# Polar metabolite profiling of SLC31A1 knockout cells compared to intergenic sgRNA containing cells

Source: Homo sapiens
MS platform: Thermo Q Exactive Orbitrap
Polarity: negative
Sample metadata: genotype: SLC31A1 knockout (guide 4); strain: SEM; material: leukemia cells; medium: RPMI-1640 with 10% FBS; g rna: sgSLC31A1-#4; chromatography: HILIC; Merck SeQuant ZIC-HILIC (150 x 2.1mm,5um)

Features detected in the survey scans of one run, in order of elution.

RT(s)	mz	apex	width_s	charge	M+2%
592	147.043	3.5e5	8	-	-
592	298.057	3.3e5	24	-	-
592	401.073	2.9e5	67	-	-
592	306.064	2.8e5	13	-	-
592	134.049	2.7e5	6	-	-
592	417.068	2.6e5	44	-	-
592	469.120	2.5e5	18	-	-
592	202.012	2.5e5	23	-	-
592	336.075	2.5e5	8	-	-
592	152.012	2.5e5	14	-	-
592	372.057	2.2e5	8	-	-
592	237.040	2.0e5	14	-	-
592	310.057	1.9e5	26	-	-
592	369.047	1.9e5	37	-	-
592	172.025	1.8e5	22	-	-
592	156.030	1.8e5	9	-	-
592	208.046	1.8e5	6	-	-
593	262.057	1.7e6	10	-	-
593	377.073	1.1e6	36	-	-
593	130.051	8.1e5	9	-	-
593	308.079	6.2e5	9	-	-
593	278.069	5.4e5	10	-	-
593	202.036	5.2e5	17	-	-
593	146.052	4.8e5	9	-	-
593	389.073	3.8e5	53	-	-
593	288.072	3.4e5	36	-	-
593	168.043	2.6e5	15	-	-
593	303.082	2.2e5	6	-	-
593	115.076	1.9e5	21	-	-
593	170.018	1.9e5	11	-	-
593	278.088	1.8e5	13	-	-
593	418.099	1.7e5	24	-	-
594	319.067	2.0e6	21	1	-
594	273.025	1.5e6	22	-	-
594	234.062	1.3e6	21	-	-
594	159.030	1.1e6	9	-	-
594	367.088	6.2e5	23	-	-
594	351.057	5.8e5	17	-	-
594	303.072	3.8e5	23	-	-
594	318.083	3.3e5	36	-	-
594	135.035	2.5e5	10	-	-
594	252.015	2.2e5	10	-	-
594	333.083	2.1e5	26	-	-
594	153.992	2.0e5	23	-	-
594	109.029	1.7e5	36	-	-
595	271.057	4.5e5	11	-	-
595	351.074	4.3e5	16	-	-
595	346.078	3.3e5	30	-	-
595	405.085	2.2e5	47	-	-
596	115.040	4.4e5	16	-	-
596	213.040	3.2e5	38	-	-
596	283.010	1.7e5	8	-	-
598	181.014	5.5e5	46	-	-
598	238.036	2.4e5	18	-	-
598	361.041	2.2e5	10	-	-
598	210.041	1.8e5	31	-	-
599	403.052	8.0e5	13	-	-
599	243.051	3.7e5	61	-	-
599	331.031	2.2e5	23	-	-
599	686.125	2.1e5	12	-	-
599	220.083	1.7e5	11	-	-
600	272.041	4.2e5	52	-	-
600	160.062	1.8e5	10	-	-
600	334.059	1.7e5	5	-	-
601	132.030	1.1e6	12	-	-
601	232.046	5.4e5	16	-	-
602	506.058	2.1e6	13	1	9
602	289.056	1.5e6	79	-	-
602	137.041	1.1e6	12	-	-
602	447.059	1.0e6	10	-	-
602	364.057	5.0e5	13	-	-
602	446.062	2.7e5	9	-	-
602	374.086	2.3e5	9	-	-
602	198.061	1.9e5	12	-	-
602	249.050	1.7e5	26	-	-
603	365.053	2.3e6	12	1	-
603	461.074	9.4e5	12	1	-
603	362.054	4.8e5	9	-	-
603	362.042	4.5e5	12	-	-
603	114.020	3.5e5	22	-	-
603	477.069	3.1e5	14	-	-
603	675.073	2.6e5	7	-	-
603	463.053	2.5e5	6	-	-
603	118.051	2.3e5	10	-	-
603	523.074	2.2e5	8	-	-
603	460.078	2.2e5	12	-	-
603	566.114	2.2e5	10	-	-
603	489.069	1.9e5	5	-	-
603	450.106	1.9e5	9	-	-
603	525.036	1.8e5	16	-	-
605	465.069	7.4e5	9	-	-
605	414.068	7.1e5	35	1	-
605	126.020	6.2e5	29	-	-
605	294.993	4.9e5	9	-	-
605	406.992	4.5e5	7	-	-
605	213.002	4.2e5	14	-	-
605	333.028	4.2e5	9	-	-
605	386.979	3.9e5	9	-	-
605	75.011	3.9e5	9	-	-
605	599.020	3.4e5	7	-	-
